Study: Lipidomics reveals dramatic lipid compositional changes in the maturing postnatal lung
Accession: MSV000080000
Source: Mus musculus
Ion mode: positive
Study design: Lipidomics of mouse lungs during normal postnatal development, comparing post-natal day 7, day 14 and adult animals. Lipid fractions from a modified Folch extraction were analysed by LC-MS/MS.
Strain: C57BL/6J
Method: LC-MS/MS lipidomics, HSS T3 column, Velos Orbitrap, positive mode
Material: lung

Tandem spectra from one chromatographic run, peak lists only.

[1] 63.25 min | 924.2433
237.0773 : 100
238.0779 : 23
239.0739 : 20
223.0609 : 5
311.0952 : 5

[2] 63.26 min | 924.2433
237.0153 : 100
239.0662 : 29
238.0421 : 28
311.0499 : 13
447.0729 : 8
355.0002 : 7
505.0977 : 6
312.0421 : 6
431.0565 : 6
313.0461 : 6
207.0266 : 6
357.0154 : 5
373.1088 : 5
535.1338 : 5

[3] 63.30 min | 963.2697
403.4298 : 100
945.8834 : 80
571.3553 : 56
648.9689 : 49
944.6832 : 46
367.1844 : 46
380.4402 : 46
324.2531 : 43
906.6995 : 39
361.1479 : 37
946.6206 : 33
386.2151 : 33
711.4109 : 31
311.2673 : 29

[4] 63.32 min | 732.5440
183.9814 : 100
364.1967 : 49
715.5784 : 39
489.3988 : 16
369.2890 : 15
517.3622 : 14
714.5731 : 14
437.3276 : 13
545.4406 : 10
420.3060 : 10
435.3642 : 10
543.4365 : 8
515.3987 : 7
392.3141 : 7

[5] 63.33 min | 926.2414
237.0774 : 100
239.0743 : 44
238.0782 : 41
240.0750 : 8
223.0622 : 6
630.6088 : 5
311.0967 : 5
163.0555 : 4
355.0689 : 3
313.0915 : 3
272.1127 : 3
241.0701 : 3
225.0443 : 3
170.9572 : 2

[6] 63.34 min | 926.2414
236.9977 : 100
239.0191 : 79
237.9955 : 63
447.1906 : 21
240.1345 : 17
311.1387 : 13
342.9725 : 12
431.2058 : 11
371.0848 : 11
209.0240 : 10
373.1752 : 10
312.0598 : 9
313.0741 : 9
430.0890 : 9

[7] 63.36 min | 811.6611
184.0167 : 100
670.6152 : 52
752.5211 : 42
793.6421 : 20
753.6162 : 13
751.5647 : 7
390.3302 : 5
391.3329 : 4
669.5646 : 4
628.5936 : 3
184.9816 : 2
422.4324 : 2
450.4276 : 2

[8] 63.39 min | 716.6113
699.6272 : 100
395.3540 : 18
681.5820 : 15
341.2563 : 14
369.3282 : 7
415.2863 : 6
575.5095 : 5
387.3549 : 4
698.5923 : 3
287.2141 : 2

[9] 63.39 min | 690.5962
184.0717 : 100
369.3334 : 71
361.2724 : 12
287.2349 : 12
203.1779 : 12
269.2237 : 10
109.1006 : 6
119.0850 : 5
389.3013 : 5
341.3034 : 5
95.0854 : 5
175.1460 : 4
676.0739 : 4
121.1000 : 4

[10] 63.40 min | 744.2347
184.0718 : 100
225.0409 : 47
299.0594 : 43
221.0825 : 35
149.0436 : 23
281.0490 : 22
239.0929 : 22
223.0621 : 19
355.0673 : 11
167.0541 : 8
285.0076 : 7
359.0258 : 6
283.0278 : 6
227.0201 : 5

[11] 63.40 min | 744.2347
280.9838 : 100
221.0031 : 82
355.0455 : 57
206.9438 : 54
183.9985 : 47
295.0449 : 44
369.0729 : 40
603.5101 : 34
429.0205 : 29
503.0637 : 20
726.6121 : 16
727.7184 : 13
341.0098 : 10
266.9535 : 9

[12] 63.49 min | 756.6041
411.3239 : 100
739.5573 : 25
697.5009 : 15
539.4137 : 12
567.4515 : 11
311.1812 : 8
615.6317 : 5
412.0463 : 5
293.1758 : 5
383.3036 : 4
483.4154 : 2
573.4647 : 2
